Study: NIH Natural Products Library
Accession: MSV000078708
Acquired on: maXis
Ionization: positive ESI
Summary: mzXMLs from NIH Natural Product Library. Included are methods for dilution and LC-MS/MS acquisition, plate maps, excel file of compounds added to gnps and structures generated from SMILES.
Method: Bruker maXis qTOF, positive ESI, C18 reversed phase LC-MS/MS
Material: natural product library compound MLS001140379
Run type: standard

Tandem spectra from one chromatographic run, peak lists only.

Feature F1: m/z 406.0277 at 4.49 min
TALL (over 50%): 121.063 146.027 148.033 149.070 177.090 183.045 231.075 231.083 231.106 232.096 243.071 245.041 257.098 259.097 275.118 276.986 288.106 289.046 300.124 314.147 315.062 315.183 327.966 333.061 347.040 351.086 353.142 384.658.

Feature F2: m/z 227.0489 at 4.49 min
TALL (over 50%): 152.049 179.058. MEDIUM (15 to 50%): 97.991 101.953 128.044 143.051 152.994 165.054 170.050 171.050 180.012 180.058 194.047 195.113 197.111 207.056 208.053 216.052 224.094. SHORT (up to 15%): 156.941 209.856.

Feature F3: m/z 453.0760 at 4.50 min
TALL (over 50%): 132.079 187.084. MEDIUM (15 to 50%): 102.126 130.065 133.082 159.093 277.122. SHORT (up to 15%): 117.061 131.068 134.079 144.062 146.059 160.093 164.041 169.068 189.108 212.089 218.105 227.123 243.050 275.039 306.094 318.126 341.229 353.158 358.995 359.251 418.130.

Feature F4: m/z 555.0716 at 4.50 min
TALL (over 50%): 455.201. MEDIUM (15 to 50%): 120.086 146.059 156.909 173.074 177.013 197.103 199.252 212.875 215.988 247.066 264.128 291.875 350.694 351.071 370.156 375.038 386.147 396.121 412.096 424.097 428.086 440.157 464.078 471.128 475.072 491.073 523.829.

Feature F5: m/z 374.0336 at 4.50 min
TALL (over 50%): 231.101. MEDIUM (15 to 50%): 128.076 133.069 158.076 173.095 174.096 190.060 203.104 232.110 300.154. SHORT (up to 15%): 100.085 114.055 129.075 139.061 143.083 144.091 146.097 156.066 160.086 162.064 173.058 175.111 189.091 191.106 195.859 232.091 233.102 234.100.

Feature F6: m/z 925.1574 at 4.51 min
TALL (over 50%): 922.008 923.009. MEDIUM (15 to 50%): 321.932 367.976 439.232 440.228 539.279 641.996 675.255 676.026 789.992. SHORT (up to 15%): 234.961 412.913 454.081 509.039 533.048 563.788 622.102 641.164 678.958 689.548 747.549 779.078 820.541 848.546 919.755 920.534 921.736.

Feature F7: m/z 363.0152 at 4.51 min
TALL (over 50%): 192.064 278.082. MEDIUM (15 to 50%): 98.068 136.008 148.035 164.064 190.047 201.088 203.057 213.017 215.088 220.037 222.032 229.975 234.059 236.070 242.089 244.174 247.122 255.076 286.137 287.074 305.864 331.034 332.062 335.082 346.070 347.093.

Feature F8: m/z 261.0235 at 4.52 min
TALL (over 50%): 149.059 151.074. MEDIUM (15 to 50%): 111.044 115.055 119.050 128.064 130.077 135.044 143.084 145.100 158.070 165.091 173.088 199.077 201.090 215.093 215.114. SHORT (up to 15%): 98.975 129.992 142.084 152.072 153.071 160.056 166.064 169.065 169.112 171.076 172.051.

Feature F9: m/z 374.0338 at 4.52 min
TALL (over 50%): 219.102 231.101 300.157. MEDIUM (15 to 50%): 100.076 105.070 157.070 158.079 161.089 162.067 173.095 175.114 190.063 203.107 220.107 232.104. SHORT (up to 15%): 97.989 106.082 115.144 128.070 130.076 135.862 138.086 156.060 170.887 188.074 189.097 217.054 330.220.

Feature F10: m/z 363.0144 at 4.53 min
TALL (over 50%): 192.060 246.117 278.083. MEDIUM (15 to 50%): 113.898 126.092 134.947 140.044 146.054 149.100 154.082 158.977 162.040 164.066 166.015 172.072 174.058 193.065 193.881 214.082 215.070 220.095 222.946 235.073 243.059 244.094 272.067 279.082 332.075.

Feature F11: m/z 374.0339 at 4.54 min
TALL (over 50%): 231.099. MEDIUM (15 to 50%): 98.059 100.076 112.076 128.068 129.071 145.101 146.068 155.084 158.073 162.068 173.093 174.097 188.091 190.061 201.088 203.105 219.101 232.104 300.153 328.155. SHORT (up to 15%): 117.070 119.084 133.072 160.085 175.119 188.085 218.094.

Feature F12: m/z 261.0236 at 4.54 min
TALL (over 50%): 137.058 149.061 151.076 165.091. MEDIUM (15 to 50%): 95.012 111.044 119.048 127.061 132.086 135.041 143.083 145.061 147.077 153.065 154.081 162.064 169.104 172.087 174.094 175.076 182.075 183.079 187.080 189.083 200.082 216.928 227.066 246.089.
